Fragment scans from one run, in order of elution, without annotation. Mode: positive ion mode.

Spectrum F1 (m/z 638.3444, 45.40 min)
mz:311.2646 abundance:25
mz:526.2677 abundance:2
mz:581.2866 abundance:14
mz:582.2836 abundance:100
mz:583.1987 abundance:4
mz:621.2955 abundance:63

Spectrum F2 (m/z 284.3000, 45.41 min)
mz:116.0960 abundance:4
mz:124.1312 abundance:4
mz:130.1282 abundance:3
mz:144.1215 abundance:8
mz:152.1386 abundance:3
mz:156.1407 abundance:2
mz:158.1782 abundance:10
mz:179.2061 abundance:3
mz:192.0952 abundance:3
mz:200.1088 abundance:6
mz:214.2130 abundance:5
mz:242.1897 abundance:4
mz:247.1846 abundance:4
mz:248.2840 abundance:15
mz:249.2673 abundance:56
mz:256.3001 abundance:9
mz:266.3214 abundance:35
mz:267.3000 abundance:100

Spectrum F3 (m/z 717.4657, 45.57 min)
mz:191.1882 abundance:6
mz:434.3148 abundance:2
mz:481.4211 abundance:4
mz:508.4068 abundance:3
mz:532.3551 abundance:6
mz:588.4193 abundance:3
mz:644.4152 abundance:27
mz:661.5745 abundance:3
mz:699.5405 abundance:13
mz:700.4639 abundance:100
mz:701.3674 abundance:3

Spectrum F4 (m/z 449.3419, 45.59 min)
mz:141.1161 abundance:4
mz:307.2652 abundance:4
mz:333.2550 abundance:3
mz:336.3382 abundance:3
mz:337.3743 abundance:3
mz:341.3070 abundance:3
mz:347.4277 abundance:3
mz:349.3553 abundance:4
mz:361.1251 abundance:6
mz:373.3058 abundance:5
mz:377.4651 abundance:6
mz:386.8263 abundance:3
mz:389.3176 abundance:3
mz:390.3794 abundance:4
mz:393.0611 abundance:15
mz:403.3486 abundance:7
mz:421.4352 abundance:11
mz:431.4488 abundance:100

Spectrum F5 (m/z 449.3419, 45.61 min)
mz:141.1376 abundance:6
mz:264.2996 abundance:4
mz:291.2752 abundance:10
mz:335.0890 abundance:5
mz:375.3486 abundance:7
mz:389.3238 abundance:9
mz:391.3263 abundance:11
mz:393.1903 abundance:16
mz:405.3372 abundance:6
mz:406.3607 abundance:4
mz:417.8808 abundance:5
mz:421.3074 abundance:10
mz:422.2775 abundance:8
mz:431.4059 abundance:100
mz:432.3873 abundance:12
mz:433.2284 abundance:7
mz:434.7303 abundance:7
mz:440.4702 abundance:6

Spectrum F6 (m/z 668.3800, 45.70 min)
mz:335.1803 abundance:2
mz:336.1839 abundance:5
mz:337.1864 abundance:3
mz:510.1927 abundance:11
mz:511.1959 abundance:16
mz:566.2562 abundance:6
mz:567.2592 abundance:15
mz:622.3184 abundance:11
mz:623.3229 abundance:100

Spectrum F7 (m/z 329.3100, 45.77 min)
mz:98.9851 abundance:100
mz:116.9686 abundance:2
mz:174.9938 abundance:21
mz:176.9903 abundance:10
mz:187.1115 abundance:2
mz:195.0380 abundance:14
mz:253.0002 abundance:2
mz:268.2660 abundance:14

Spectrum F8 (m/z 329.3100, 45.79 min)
mz:175.0224 abundance:8
mz:176.9730 abundance:5
mz:187.0405 abundance:3
mz:235.1743 abundance:2
mz:247.2718 abundance:3
mz:250.9721 abundance:47
mz:251.9360 abundance:3
mz:252.9641 abundance:100
mz:253.8940 abundance:3
mz:268.2852 abundance:12
mz:269.1772 abundance:4
mz:273.2067 abundance:3
mz:310.7458 abundance:6
mz:312.1882 abundance:2

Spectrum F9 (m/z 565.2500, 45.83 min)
mz:159.0821 abundance:6
mz:213.1648 abundance:8
mz:215.1449 abundance:30
mz:223.0534 abundance:26
mz:243.1765 abundance:6
mz:271.2080 abundance:41
mz:279.1167 abundance:56
mz:281.2976 abundance:5
mz:282.2815 abundance:13
mz:299.3083 abundance:14
mz:309.3298 abundance:5
mz:310.3123 abundance:10
mz:327.3392 abundance:14
mz:335.1796 abundance:35
mz:377.0937 abundance:6
mz:453.1264 abundance:32
mz:509.1894 abundance:100
mz:565.2521 abundance:87

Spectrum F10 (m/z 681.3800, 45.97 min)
mz:370.2411 abundance:7
mz:397.0531 abundance:7
mz:403.1568 abundance:7
mz:509.4739 abundance:14
mz:553.0285 abundance:7
mz:596.3376 abundance:8
mz:621.3666 abundance:20
mz:622.3704 abundance:100
mz:623.2243 abundance:6
mz:625.2931 abundance:11
mz:626.8995 abundance:8
mz:637.3885 abundance:10
mz:639.4547 abundance:13
mz:645.5805 abundance:7
mz:660.1718 abundance:9
mz:663.2266 abundance:24
mz:664.1578 abundance:13
mz:672.9702 abundance:21

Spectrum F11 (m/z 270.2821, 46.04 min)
mz:83.1077 abundance:4
mz:158.1234 abundance:100
mz:172.1378 abundance:11
mz:186.1958 abundance:5
mz:200.1789 abundance:2
mz:210.0966 abundance:2
mz:211.1152 abundance:6
mz:215.0781 abundance:6
mz:215.7549 abundance:3
mz:228.1622 abundance:4
mz:234.2682 abundance:6
mz:235.0987 abundance:2
mz:242.1997 abundance:3
mz:252.3104 abundance:23
mz:253.2938 abundance:18

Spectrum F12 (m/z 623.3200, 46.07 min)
mz:147.1181 abundance:3
mz:148.1215 abundance:1
mz:189.1653 abundance:1
mz:190.1686 abundance:1
mz:223.0545 abundance:1
mz:244.9998 abundance:2
mz:279.1180 abundance:1
mz:295.1117 abundance:1
mz:296.1155 abundance:1
mz:377.0953 abundance:2
mz:378.0978 abundance:2
mz:379.1016 abundance:1
mz:433.1579 abundance:12
mz:434.1611 abundance:21
mz:435.1633 abundance:10
mz:566.2556 abundance:1
mz:567.2604 abundance:1
mz:623.3227 abundance:100

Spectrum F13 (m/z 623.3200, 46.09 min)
mz:271.1808 abundance:6
mz:272.1882 abundance:8
mz:273.1719 abundance:6
mz:335.1721 abundance:5
mz:336.1516 abundance:9
mz:337.1880 abundance:8
mz:361.0801 abundance:10
mz:377.0750 abundance:5
mz:378.1528 abundance:4
mz:417.1790 abundance:59
mz:433.1583 abundance:21
mz:434.1740 abundance:39
mz:435.1966 abundance:13
mz:454.1985 abundance:5
mz:510.2423 abundance:17
mz:511.2288 abundance:36
mz:566.3158 abundance:31
mz:567.3019 abundance:100

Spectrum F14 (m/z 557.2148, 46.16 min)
mz:183.1905 abundance:12
mz:340.0984 abundance:10
mz:521.2166 abundance:2
mz:522.5967 abundance:4
mz:523.7545 abundance:2
mz:537.8344 abundance:3
mz:540.1369 abundance:100
mz:540.8408 abundance:3

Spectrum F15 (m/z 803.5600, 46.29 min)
mz:182.1891 abundance:5
mz:204.2241 abundance:5
mz:219.1439 abundance:100
mz:220.1703 abundance:79
mz:221.2777 abundance:11
mz:273.0907 abundance:3
mz:413.3510 abundance:39
mz:461.3100 abundance:4
mz:464.3551 abundance:3
mz:560.5577 abundance:5
mz:699.1179 abundance:3
mz:729.6281 abundance:4
mz:730.5082 abundance:15
mz:740.4775 abundance:4
mz:747.8745 abundance:5
mz:775.3707 abundance:4
mz:785.3895 abundance:18
mz:786.6449 abundance:47

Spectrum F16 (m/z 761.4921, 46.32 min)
mz:129.8414 abundance:3
mz:132.8646 abundance:2
mz:184.0748 abundance:100
mz:185.0786 abundance:11
mz:219.1764 abundance:18
mz:244.9458 abundance:3
mz:289.1819 abundance:2
mz:314.3076 abundance:47
mz:315.3111 abundance:83
mz:316.3167 abundance:7
mz:365.7537 abundance:3
mz:480.2542 abundance:3
mz:518.3029 abundance:2

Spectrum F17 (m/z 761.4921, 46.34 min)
mz:184.0878 abundance:5
mz:203.0213 abundance:8
mz:219.0831 abundance:100
mz:315.0668 abundance:7
mz:463.9304 abundance:3
mz:509.0972 abundance:2
mz:520.2051 abundance:5
mz:576.3027 abundance:5
mz:631.8015 abundance:3
mz:632.4984 abundance:5
mz:687.6393 abundance:4
mz:688.4706 abundance:13
mz:716.4615 abundance:3
mz:743.8392 abundance:9
mz:744.4996 abundance:19

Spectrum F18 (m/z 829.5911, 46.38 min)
mz:203.0879 abundance:6
mz:219.0600 abundance:100
mz:462.7744 abundance:5
mz:471.1590 abundance:5
mz:566.4730 abundance:8
mz:573.5503 abundance:4
mz:612.2324 abundance:7
mz:643.3534 abundance:4
mz:742.5636 abundance:7
mz:745.1041 abundance:4
mz:762.8555 abundance:4
mz:768.6702 abundance:8
mz:771.8279 abundance:10
mz:784.6599 abundance:8
mz:786.5076 abundance:7
mz:794.8669 abundance:5
mz:811.3284 abundance:8
mz:812.5138 abundance:14

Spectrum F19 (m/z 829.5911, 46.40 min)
mz:203.1244 abundance:11
mz:219.1558 abundance:100
mz:548.2311 abundance:4
mz:572.5695 abundance:4
mz:573.6180 abundance:8
mz:574.6407 abundance:7
mz:597.3704 abundance:4
mz:601.7819 abundance:7
mz:643.5063 abundance:5
mz:711.6315 abundance:4
mz:714.0076 abundance:4
mz:744.9670 abundance:13
mz:770.7068 abundance:5
mz:773.2881 abundance:4
mz:774.7313 abundance:5
mz:794.5566 abundance:5
mz:811.3760 abundance:11
mz:812.3124 abundance:6

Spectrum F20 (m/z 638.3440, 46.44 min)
mz:337.0263 abundance:4
mz:393.0895 abundance:10
mz:394.0929 abundance:6
mz:470.1304 abundance:2
mz:509.1666 abundance:2
mz:525.1860 abundance:8
mz:526.1882 abundance:27
mz:581.2487 abundance:15
mz:582.2515 abundance:100

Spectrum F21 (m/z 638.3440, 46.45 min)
mz:581.2986 abundance:16
mz:582.2869 abundance:100
mz:583.2578 abundance:5
mz:621.3173 abundance:72

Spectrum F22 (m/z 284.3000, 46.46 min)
mz:102.1378 abundance:3
mz:116.0964 abundance:3
mz:137.0762 abundance:3
mz:150.1240 abundance:2
mz:153.1819 abundance:4
mz:157.1707 abundance:3
mz:158.2073 abundance:9
mz:178.2165 abundance:4
mz:193.2118 abundance:5
mz:199.2306 abundance:3
mz:200.2358 abundance:3
mz:214.2397 abundance:8
mz:228.2771 abundance:6
mz:239.1808 abundance:3
mz:248.2799 abundance:15
mz:249.2496 abundance:48
mz:250.0154 abundance:3
mz:267.2509 abundance:100

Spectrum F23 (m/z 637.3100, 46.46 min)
mz:393.0899 abundance:6
mz:525.1845 abundance:20
mz:581.2483 abundance:100
mz:637.3108 abundance:36

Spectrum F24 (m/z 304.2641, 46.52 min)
mz:108.1102 abundance:48
mz:123.1415 abundance:51
mz:150.0839 abundance:17
mz:180.0213 abundance:15
mz:192.1453 abundance:9
mz:206.1973 abundance:19
mz:222.9341 abundance:13
mz:227.1378 abundance:43
mz:244.0997 abundance:27
mz:259.2091 abundance:30
mz:262.1015 abundance:15
mz:268.3064 abundance:100
mz:276.0079 abundance:33
mz:286.2995 abundance:73
mz:287.2920 abundance:59

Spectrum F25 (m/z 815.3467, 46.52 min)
mz:116.9690 abundance:27
mz:184.0746 abundance:10
mz:195.0377 abundance:100
mz:219.1764 abundance:3
mz:270.3323 abundance:2
mz:792.9841 abundance:2

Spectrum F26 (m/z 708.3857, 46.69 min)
mz:565.1849 abundance:2
mz:607.5322 abundance:4
mz:621.3450 abundance:100
mz:622.2610 abundance:3
mz:623.2394 abundance:4
mz:663.5071 abundance:73
mz:664.5171 abundance:4
mz:667.3231 abundance:37
mz:673.4684 abundance:3
mz:690.3066 abundance:3

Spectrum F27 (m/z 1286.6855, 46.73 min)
mz:561.2043 abundance:11
mz:644.3792 abundance:18
mz:667.3307 abundance:32
mz:678.9229 abundance:29
mz:683.2710 abundance:100
mz:806.2972 abundance:5
mz:889.9441 abundance:11
mz:1152.8721 abundance:16
mz:1201.7711 abundance:26
mz:1268.7192 abundance:21

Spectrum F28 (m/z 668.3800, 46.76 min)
mz:271.2081 abundance:2
mz:273.2141 abundance:2
mz:279.1168 abundance:3
mz:280.1200 abundance:3
mz:335.1811 abundance:3
mz:336.1833 abundance:6
mz:337.1852 abundance:4
mz:435.1637 abundance:2
mz:454.1293 abundance:2
mz:455.1324 abundance:3
mz:509.1899 abundance:2
mz:510.1936 abundance:13
mz:511.1953 abundance:24
mz:566.2554 abundance:4
mz:567.2590 abundance:12
mz:622.3183 abundance:11
mz:623.3223 abundance:100

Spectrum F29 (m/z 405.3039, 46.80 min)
mz:99.0395 abundance:28
mz:113.1059 abundance:25
mz:127.1033 abundance:42
mz:149.0599 abundance:27
mz:209.0738 abundance:9
mz:233.1367 abundance:9
mz:247.0670 abundance:50
mz:261.1386 abundance:30
mz:265.2207 abundance:11
mz:275.0409 abundance:39
mz:279.2147 abundance:12
mz:293.1853 abundance:22
mz:307.1893 abundance:12
mz:333.3315 abundance:14
mz:349.1785 abundance:12
mz:355.3052 abundance:13
mz:387.2880 abundance:100
mz:388.4002 abundance:14

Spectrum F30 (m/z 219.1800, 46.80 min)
mz:95.0500 abundance:6
mz:105.0457 abundance:7
mz:141.0016 abundance:47
mz:203.1449 abundance:2
mz:219.1761 abundance:100

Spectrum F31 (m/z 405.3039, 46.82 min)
mz:113.1167 abundance:35
mz:127.1629 abundance:44
mz:149.0085 abundance:43
mz:153.1042 abundance:12
mz:187.1780 abundance:10
mz:233.1249 abundance:20
mz:247.1901 abundance:75
mz:259.9700 abundance:8
mz:261.1352 abundance:72
mz:265.2165 abundance:18
mz:275.1642 abundance:68
mz:279.1108 abundance:23
mz:289.1256 abundance:35
mz:293.2641 abundance:31
mz:307.2226 abundance:11
mz:345.3108 abundance:17
mz:349.2112 abundance:11
mz:387.3228 abundance:100

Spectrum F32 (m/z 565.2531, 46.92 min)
mz:215.1158 abundance:4
mz:241.2239 abundance:3
mz:271.1694 abundance:11
mz:279.1345 abundance:5
mz:281.2704 abundance:5
mz:309.3152 abundance:8
mz:335.1643 abundance:17
mz:453.1509 abundance:7
mz:509.2068 abundance:100
mz:547.5642 abundance:3

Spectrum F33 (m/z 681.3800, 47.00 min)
mz:311.2270 abundance:6
mz:407.1658 abundance:4
mz:449.2296 abundance:5
mz:530.6732 abundance:4
mz:566.2031 abundance:5
mz:586.1756 abundance:5
mz:596.5188 abundance:4
mz:608.3727 abundance:4
mz:621.4138 abundance:17
mz:622.3639 abundance:100
mz:623.4238 abundance:12
mz:624.3093 abundance:6
mz:625.3488 abundance:6
mz:627.1152 abundance:7
mz:636.6052 abundance:6
mz:637.8848 abundance:5
mz:639.3545 abundance:12
mz:663.4413 abundance:16

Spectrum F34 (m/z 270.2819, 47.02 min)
mz:158.1148 abundance:100
mz:159.1337 abundance:3
mz:171.1778 abundance:3
mz:172.1274 abundance:3
mz:213.2458 abundance:3
mz:215.1808 abundance:3
mz:227.9551 abundance:6
mz:242.1506 abundance:6
mz:252.2152 abundance:17
mz:253.1288 abundance:18

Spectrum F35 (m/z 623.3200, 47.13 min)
mz:147.1181 abundance:3
mz:148.1214 abundance:2
mz:189.1656 abundance:1
mz:190.1688 abundance:1
mz:239.0487 abundance:1
mz:244.9995 abundance:2
mz:246.0038 abundance:1
mz:295.1116 abundance:1
mz:296.1167 abundance:1
mz:377.0942 abundance:2
mz:378.0986 abundance:2
mz:379.1017 abundance:1
mz:433.1581 abundance:11
mz:434.1611 abundance:21
mz:435.1636 abundance:11
mz:510.1942 abundance:1
mz:566.2608 abundance:1
mz:623.3227 abundance:100

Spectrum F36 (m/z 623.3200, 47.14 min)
mz:242.1137 abundance:6
mz:271.1238 abundance:6
mz:272.1841 abundance:10
mz:273.1697 abundance:5
mz:335.2122 abundance:6
mz:336.1485 abundance:10
mz:337.1550 abundance:8
mz:361.0614 abundance:11
mz:377.0612 abundance:5
mz:378.0655 abundance:5
mz:417.1583 abundance:76
mz:433.1516 abundance:28
mz:434.1617 abundance:45
mz:435.1326 abundance:12
mz:510.2277 abundance:25
mz:511.1919 abundance:36
mz:566.3204 abundance:33
mz:567.2440 abundance:100

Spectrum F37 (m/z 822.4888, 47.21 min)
mz:368.2139 abundance:20
mz:382.1729 abundance:21
mz:386.2953 abundance:18
mz:523.4611 abundance:16
mz:549.6340 abundance:67
mz:551.5409 abundance:76
mz:563.6119 abundance:14
mz:577.5848 abundance:9
mz:586.4297 abundance:94
mz:587.3350 abundance:23
mz:604.3363 abundance:100
mz:605.4409 abundance:28
mz:618.7866 abundance:9
mz:622.3990 abundance:9
mz:759.6343 abundance:15
mz:766.5021 abundance:23
mz:767.5540 abundance:13
mz:805.0024 abundance:30

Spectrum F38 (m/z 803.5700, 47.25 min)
mz:203.1337 abundance:4
mz:204.1528 abundance:4
mz:219.1377 abundance:100
mz:220.1207 abundance:84
mz:221.1282 abundance:20
mz:325.3482 abundance:4
mz:506.2885 abundance:3
mz:561.3635 abundance:3
mz:674.4708 abundance:2
mz:729.4266 abundance:7
mz:730.5072 abundance:10
mz:784.6740 abundance:6
mz:785.6768 abundance:20
mz:786.5452 abundance:49

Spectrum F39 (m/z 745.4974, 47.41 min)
mz:203.1109 abundance:7
mz:219.1162 abundance:100
mz:291.1798 abundance:3
mz:418.8157 abundance:3
mz:462.4286 abundance:2
mz:503.9721 abundance:3
mz:556.8974 abundance:3
mz:560.3726 abundance:2
mz:574.3643 abundance:3
mz:604.7651 abundance:5
mz:635.5803 abundance:3
mz:656.0679 abundance:2
mz:671.3927 abundance:4
mz:672.4583 abundance:13
mz:685.3877 abundance:3
mz:689.4384 abundance:10
mz:727.5526 abundance:8
mz:728.3889 abundance:20

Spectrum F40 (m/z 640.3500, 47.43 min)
mz:177.0810 abundance:3
mz:353.1866 abundance:3
mz:433.2603 abundance:6
mz:434.2325 abundance:18
mz:453.7681 abundance:4
mz:483.3373 abundance:3
mz:529.3624 abundance:6
mz:530.2549 abundance:11
mz:559.3730 abundance:3
mz:577.6567 abundance:3
mz:582.7318 abundance:8
mz:583.4423 abundance:19
mz:584.2948 abundance:80
mz:595.5859 abundance:4
mz:605.3770 abundance:9
mz:621.6146 abundance:4
mz:623.2898 abundance:100
mz:631.1494 abundance:3

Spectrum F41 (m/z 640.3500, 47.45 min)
mz:297.3201 abundance:3
mz:384.2790 abundance:3
mz:388.3069 abundance:4
mz:410.0193 abundance:3
mz:433.2328 abundance:4
mz:434.3322 abundance:7
mz:529.2361 abundance:3
mz:530.3391 abundance:8
mz:535.7026 abundance:7
mz:580.3520 abundance:3
mz:582.6750 abundance:4
mz:584.2036 abundance:72
mz:585.1322 abundance:6
mz:595.6372 abundance:4
mz:621.4291 abundance:6
mz:622.8003 abundance:11
mz:623.4341 abundance:100
mz:624.3458 abundance:6

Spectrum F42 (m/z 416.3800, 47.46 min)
mz:91.9404 abundance:61
mz:131.0682 abundance:46
mz:131.1519 abundance:44
mz:160.9516 abundance:39
mz:188.7887 abundance:39
mz:239.1425 abundance:34
mz:263.8512 abundance:48
mz:301.3112 abundance:38
mz:304.2636 abundance:85
mz:361.0996 abundance:100
mz:409.9300 abundance:44
mz:412.2255 abundance:43

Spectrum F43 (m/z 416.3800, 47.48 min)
mz:146.9931 abundance:8
mz:165.0551 abundance:3
mz:210.9732 abundance:5
mz:215.0956 abundance:5
mz:223.1801 abundance:3
mz:279.1277 abundance:12
mz:297.2447 abundance:2
mz:305.0186 abundance:16
mz:353.2250 abundance:2
mz:361.0661 abundance:70
mz:371.2710 abundance:100
mz:380.4398 abundance:2
mz:387.2076 abundance:2
mz:399.3353 abundance:9

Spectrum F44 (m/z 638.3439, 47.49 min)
mz:337.0286 abundance:4
mz:393.0885 abundance:8
mz:394.0931 abundance:6
mz:509.1831 abundance:3
mz:525.1854 abundance:7
mz:526.1874 abundance:27
mz:581.2457 abundance:12
mz:582.2513 abundance:100
mz:629.6899 abundance:2

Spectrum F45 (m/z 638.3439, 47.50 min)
mz:526.2469 abundance:5
mz:581.2591 abundance:20
mz:582.2648 abundance:100
mz:583.2902 abundance:5
mz:621.3124 abundance:82

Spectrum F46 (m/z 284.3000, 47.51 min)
mz:112.1049 abundance:2
mz:130.1274 abundance:3
mz:139.1114 abundance:5
mz:143.1517 abundance:3
mz:152.1074 abundance:3
mz:164.2041 abundance:2
mz:165.1685 abundance:2
mz:171.1860 abundance:3
mz:172.1717 abundance:3
mz:179.1805 abundance:5
mz:192.2369 abundance:3
mz:210.1142 abundance:3
mz:214.2599 abundance:3
mz:228.2111 abundance:3
mz:247.2658 abundance:10
mz:249.3091 abundance:41
mz:267.2368 abundance:100

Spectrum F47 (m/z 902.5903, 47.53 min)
mz:354.1511 abundance:4
mz:444.5018 abundance:5
mz:588.5791 abundance:6
mz:603.6089 abundance:100
mz:642.3922 abundance:6
mz:659.8688 abundance:3
mz:684.3798 abundance:6
mz:784.5095 abundance:6
mz:813.1555 abundance:4
mz:817.5554 abundance:4
mz:841.2198 abundance:8
mz:842.6805 abundance:8
mz:844.1204 abundance:15
mz:853.7072 abundance:3
mz:866.8528 abundance:8
mz:884.7590 abundance:14
mz:885.8986 abundance:37
mz:890.7682 abundance:7

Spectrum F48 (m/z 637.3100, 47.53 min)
mz:393.0899 abundance:5
mz:525.1847 abundance:18
mz:581.2482 abundance:100
mz:637.3108 abundance:39

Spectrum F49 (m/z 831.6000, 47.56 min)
mz:181.0273 abundance:20
mz:219.1758 abundance:100
mz:220.1794 abundance:65
mz:221.1826 abundance:16
mz:248.0981 abundance:6
mz:275.1447 abundance:6
mz:304.0622 abundance:6
mz:369.1843 abundance:52
mz:407.2009 abundance:10
mz:440.0971 abundance:6
mz:443.5359 abundance:7
mz:479.9315 abundance:5
mz:609.7674 abundance:6
mz:707.9979 abundance:5
mz:727.0539 abundance:7
mz:820.3599 abundance:6

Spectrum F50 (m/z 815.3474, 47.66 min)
mz:116.9690 abundance:32
mz:184.0749 abundance:12
mz:195.0377 abundance:100
mz:219.1758 abundance:18
mz:491.1694 abundance:2

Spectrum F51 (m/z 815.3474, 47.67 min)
mz:194.9203 abundance:100
mz:219.1209 abundance:19
mz:556.2213 abundance:5
mz:574.1899 abundance:2
mz:612.1053 abundance:3
mz:668.3281 abundance:2
mz:686.3392 abundance:6
mz:759.4609 abundance:2
mz:797.7493 abundance:3
mz:798.4744 abundance:5

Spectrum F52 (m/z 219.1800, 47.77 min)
mz:123.0889 abundance:6
mz:141.0240 abundance:100
mz:159.0486 abundance:7
mz:161.9304 abundance:7
mz:176.1703 abundance:9
mz:201.2495 abundance:31
mz:201.9911 abundance:4
mz:203.2537 abundance:32
mz:204.2306 abundance:6

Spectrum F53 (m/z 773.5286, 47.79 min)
mz:90.9208 abundance:5
mz:106.0154 abundance:5
mz:112.0693 abundance:5
mz:133.0888 abundance:5
mz:163.1126 abundance:13
mz:184.0755 abundance:15
mz:196.9974 abundance:5
mz:219.1762 abundance:100
mz:237.8099 abundance:5
mz:249.0926 abundance:5
mz:325.3222 abundance:6
mz:409.9182 abundance:5
mz:557.5461 abundance:5
mz:706.8987 abundance:5
mz:723.1015 abundance:6
mz:723.9268 abundance:5
mz:726.4674 abundance:4
mz:750.4471 abundance:6

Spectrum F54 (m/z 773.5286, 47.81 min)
mz:219.1634 abundance:100
mz:269.3263 abundance:5
mz:545.6034 abundance:6
mz:554.7449 abundance:5
mz:560.3846 abundance:5
mz:611.6191 abundance:3
mz:635.3478 abundance:5
mz:672.6179 abundance:8
mz:689.2371 abundance:10
mz:712.7915 abundance:5
mz:713.7415 abundance:6
mz:721.2529 abundance:4
mz:728.6854 abundance:6
mz:730.5757 abundance:6
mz:737.4174 abundance:5
mz:753.1261 abundance:3
mz:755.7758 abundance:20
mz:756.5797 abundance:10

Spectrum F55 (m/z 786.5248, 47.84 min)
mz:184.1171 abundance:100
mz:377.1856 abundance:11
mz:502.1517 abundance:19
mz:529.4281 abundance:11
mz:530.2867 abundance:10
mz:545.4728 abundance:13
mz:568.3553 abundance:17
mz:701.4753 abundance:23
mz:719.3887 abundance:17
mz:724.4609 abundance:11
mz:729.7216 abundance:20
mz:730.7218 abundance:56
mz:741.4218 abundance:39
mz:742.2233 abundance:22
mz:745.6779 abundance:16
mz:751.1904 abundance:14
mz:768.6240 abundance:70
mz:769.5784 abundance:17

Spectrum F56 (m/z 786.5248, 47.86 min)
mz:183.9854 abundance:93
mz:375.2557 abundance:23
mz:437.2939 abundance:26
mz:519.3951 abundance:22
mz:619.5850 abundance:17
mz:695.5222 abundance:17
mz:699.6821 abundance:22
mz:710.2256 abundance:16
mz:716.6703 abundance:23
mz:726.7076 abundance:17
mz:730.3488 abundance:100
mz:731.6714 abundance:17
mz:740.5215 abundance:40
mz:742.7919 abundance:50
mz:750.9741 abundance:16
mz:765.5173 abundance:23
mz:768.7855 abundance:41
mz:769.6154 abundance:28

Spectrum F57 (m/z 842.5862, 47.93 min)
mz:370.0920 abundance:41
mz:384.2414 abundance:45
mz:481.5418 abundance:76
mz:586.5831 abundance:61
mz:655.5602 abundance:41
mz:657.5441 abundance:31
mz:699.5341 abundance:43
mz:707.7518 abundance:42
mz:708.6740 abundance:41
mz:709.4424 abundance:31
mz:740.6697 abundance:32
mz:757.3678 abundance:54
mz:776.1606 abundance:46
mz:783.0557 abundance:47
mz:784.7771 abundance:82
mz:812.2798 abundance:33
mz:814.8167 abundance:58
mz:824.6151 abundance:100

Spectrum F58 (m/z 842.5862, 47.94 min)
mz:458.3587 abundance:33
mz:474.4840 abundance:46
mz:480.1968 abundance:34
mz:503.3449 abundance:33
mz:558.4412 abundance:51
mz:587.4285 abundance:31
mz:624.3773 abundance:43
mz:655.8135 abundance:33
mz:699.5021 abundance:36
mz:746.7039 abundance:34
mz:782.4702 abundance:34
mz:785.7288 abundance:55
mz:787.4850 abundance:39
mz:808.3601 abundance:66
mz:813.5334 abundance:34
mz:823.6232 abundance:34
mz:824.5881 abundance:100
mz:827.4628 abundance:74

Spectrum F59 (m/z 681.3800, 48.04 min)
mz:195.0963 abundance:5
mz:299.8507 abundance:5
mz:370.3654 abundance:6
mz:380.3707 abundance:6
mz:397.3257 abundance:27
mz:472.3282 abundance:8
mz:550.3646 abundance:4
mz:569.3255 abundance:4
mz:609.5028 abundance:10
mz:616.2905 abundance:5
mz:621.5434 abundance:20
mz:622.4031 abundance:100
mz:623.5265 abundance:9
mz:625.4016 abundance:5
mz:646.1351 abundance:12
mz:652.6758 abundance:5
mz:653.6366 abundance:5
mz:663.6636 abundance:17

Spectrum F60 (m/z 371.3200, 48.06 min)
mz:111.0443 abundance:7
mz:128.9961 abundance:36
mz:146.9928 abundance:28
mz:195.0633 abundance:8
mz:241.1242 abundance:30
mz:259.1405 abundance:100
mz:259.9181 abundance:2
mz:295.0137 abundance:3
mz:311.0408 abundance:2
mz:328.9718 abundance:29
mz:329.9588 abundance:2
mz:353.1844 abundance:10
mz:354.3705 abundance:2
mz:355.0688 abundance:23

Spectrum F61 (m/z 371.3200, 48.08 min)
mz:111.0018 abundance:6
mz:128.9807 abundance:34
mz:146.9845 abundance:27
mz:195.0822 abundance:6
mz:241.0977 abundance:25
mz:259.1258 abundance:100
mz:328.9955 abundance:28
mz:329.9747 abundance:3
mz:353.1974 abundance:7
mz:355.0425 abundance:27

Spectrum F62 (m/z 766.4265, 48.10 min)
mz:292.1861 abundance:5
mz:493.4726 abundance:5
mz:511.7652 abundance:5
mz:548.3311 abundance:20
mz:549.2893 abundance:9
mz:576.3320 abundance:14
mz:625.6193 abundance:52
mz:626.5167 abundance:4
mz:640.4514 abundance:5
mz:643.4692 abundance:5
mz:646.0842 abundance:4
mz:681.2411 abundance:5
mz:693.6282 abundance:5
mz:710.7228 abundance:5
mz:722.8794 abundance:5
mz:738.3719 abundance:5
mz:748.5593 abundance:100
mz:749.6708 abundance:23

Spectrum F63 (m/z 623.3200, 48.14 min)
mz:147.1181 abundance:3
mz:148.1214 abundance:2
mz:189.1655 abundance:1
mz:190.1687 abundance:1
mz:223.0532 abundance:1
mz:239.0485 abundance:1
mz:244.9996 abundance:2
mz:295.1119 abundance:1
mz:296.1153 abundance:1
mz:321.0305 abundance:1
mz:322.0343 abundance:1
mz:377.0950 abundance:2
mz:378.0977 abundance:2
mz:379.0994 abundance:1
mz:433.1579 abundance:11
mz:434.1609 abundance:19
mz:435.1633 abundance:10
mz:623.3226 abundance:100

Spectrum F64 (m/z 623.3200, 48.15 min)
mz:242.1920 abundance:6
mz:271.1927 abundance:8
mz:272.2078 abundance:10
mz:273.2170 abundance:6
mz:335.1769 abundance:6
mz:336.1983 abundance:11
mz:337.1837 abundance:7
mz:361.1511 abundance:14
mz:377.1048 abundance:7
mz:378.1492 abundance:7
mz:417.1689 abundance:77
mz:433.2068 abundance:38
mz:434.1846 abundance:62
mz:435.1759 abundance:16
mz:510.2555 abundance:28
mz:511.2294 abundance:39
mz:566.3237 abundance:39
mz:567.2997 abundance:100

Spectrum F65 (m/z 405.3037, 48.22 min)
mz:113.0883 abundance:38
mz:127.0543 abundance:58
mz:141.1765 abundance:51
mz:149.0036 abundance:55
mz:191.1344 abundance:13
mz:247.1517 abundance:100
mz:261.1711 abundance:97
mz:265.1196 abundance:21
mz:275.2245 abundance:43
mz:279.2583 abundance:17
mz:283.2133 abundance:11
mz:289.1504 abundance:93
mz:293.1411 abundance:52
mz:307.1834 abundance:28
mz:321.2448 abundance:16
mz:344.1860 abundance:14
mz:369.4111 abundance:37
mz:377.3900 abundance:14

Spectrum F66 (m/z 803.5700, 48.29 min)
mz:203.2233 abundance:6
mz:204.1923 abundance:4
mz:219.1497 abundance:100
mz:220.1449 abundance:80
mz:221.1825 abundance:14
mz:505.1806 abundance:3
mz:560.5150 abundance:4
mz:728.9297 abundance:3
mz:729.9329 abundance:5
mz:730.5914 abundance:11
mz:747.5448 abundance:4
mz:768.8065 abundance:4
mz:772.4503 abundance:3
mz:773.6512 abundance:3
mz:782.5437 abundance:3
mz:784.8545 abundance:3
mz:785.6239 abundance:12
mz:786.5479 abundance:47

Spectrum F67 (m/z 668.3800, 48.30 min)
mz:271.2085 abundance:3
mz:272.2115 abundance:2
mz:279.1159 abundance:3
mz:280.1201 abundance:4
mz:281.1219 abundance:3
mz:335.1779 abundance:4
mz:336.1828 abundance:5
mz:337.1853 abundance:3
mz:434.1621 abundance:3
mz:454.1297 abundance:4
mz:455.1335 abundance:3
mz:509.1877 abundance:3
mz:510.1928 abundance:16
mz:511.1953 abundance:26
mz:566.2566 abundance:4
mz:567.2593 abundance:11
mz:622.3195 abundance:12
mz:623.3225 abundance:100

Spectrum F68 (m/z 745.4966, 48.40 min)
mz:106.8724 abundance:14
mz:113.0368 abundance:21
mz:131.0671 abundance:20
mz:180.1649 abundance:18
mz:184.0752 abundance:60
mz:206.1991 abundance:19
mz:219.1767 abundance:100
mz:224.2590 abundance:20
mz:369.8625 abundance:19
mz:423.7615 abundance:22
mz:447.5135 abundance:20
mz:455.1888 abundance:20
mz:486.6681 abundance:18
mz:515.3087 abundance:22
mz:548.8668 abundance:21
mz:603.2825 abundance:42
mz:660.2916 abundance:21
mz:689.3924 abundance:24

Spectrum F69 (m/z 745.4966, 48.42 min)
mz:203.0494 abundance:6
mz:219.0697 abundance:100
mz:384.9471 abundance:3
mz:604.6282 abundance:11
mz:644.4728 abundance:3
mz:660.2076 abundance:2
mz:672.3682 abundance:21
mz:689.4686 abundance:17
mz:715.3796 abundance:8
mz:718.0692 abundance:2
mz:726.5573 abundance:4
mz:727.7075 abundance:13
mz:728.4381 abundance:43

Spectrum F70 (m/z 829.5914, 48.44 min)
mz:203.0582 abundance:12
mz:219.0929 abundance:100
mz:561.4209 abundance:3
mz:573.4980 abundance:8
mz:643.3899 abundance:4
mz:667.9647 abundance:4
mz:717.7010 abundance:3
mz:744.2450 abundance:4
mz:745.5814 abundance:4
mz:763.7891 abundance:3
mz:766.6035 abundance:4
mz:767.7292 abundance:4
mz:773.5879 abundance:10
mz:784.8687 abundance:3
mz:794.5220 abundance:6
mz:799.5974 abundance:3
mz:811.0129 abundance:5
mz:812.4612 abundance:12

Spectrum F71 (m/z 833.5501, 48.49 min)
mz:163.1131 abundance:32
mz:184.0750 abundance:4
mz:219.1762 abundance:100
mz:344.1643 abundance:3
mz:362.1740 abundance:17
mz:380.1857 abundance:3
mz:468.2169 abundance:5
mz:524.2812 abundance:3

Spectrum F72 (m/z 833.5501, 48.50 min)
mz:219.1236 abundance:7
mz:486.2296 abundance:2
mz:524.3741 abundance:2
mz:542.3755 abundance:4
mz:592.2903 abundance:3
mz:630.3285 abundance:3
mz:648.2694 abundance:14
mz:686.3796 abundance:20
mz:703.5365 abundance:7
mz:704.4060 abundance:100
mz:705.1449 abundance:4
mz:742.4625 abundance:10
mz:760.3746 abundance:19
mz:798.5887 abundance:3

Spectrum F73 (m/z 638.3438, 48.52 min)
mz:114.0467 abundance:2
mz:169.1427 abundance:2
mz:237.8391 abundance:3
mz:254.9144 abundance:3
mz:337.0245 abundance:4
mz:377.0136 abundance:3
mz:393.0900 abundance:10
mz:394.0948 abundance:8
mz:460.4038 abundance:2
mz:509.1731 abundance:6
mz:525.1883 abundance:8
mz:526.1862 abundance:28
mz:552.0586 abundance:3
mz:581.2472 abundance:15
mz:582.2508 abundance:100
mz:635.9950 abundance:3

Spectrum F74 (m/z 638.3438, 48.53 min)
mz:526.2443 abundance:2
mz:581.2720 abundance:16
mz:582.3045 abundance:95
mz:583.2923 abundance:5
mz:621.3648 abundance:100

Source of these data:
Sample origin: Mus musculus
Acquired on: LTQ Orbitrap Velos
Study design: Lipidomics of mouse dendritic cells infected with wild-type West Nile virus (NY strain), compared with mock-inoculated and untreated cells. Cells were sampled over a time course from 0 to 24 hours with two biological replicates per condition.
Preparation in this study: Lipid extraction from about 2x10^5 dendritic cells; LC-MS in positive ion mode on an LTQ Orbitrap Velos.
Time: 24 h
Treatment: mock inoculum
Material: dendritic cells
Method: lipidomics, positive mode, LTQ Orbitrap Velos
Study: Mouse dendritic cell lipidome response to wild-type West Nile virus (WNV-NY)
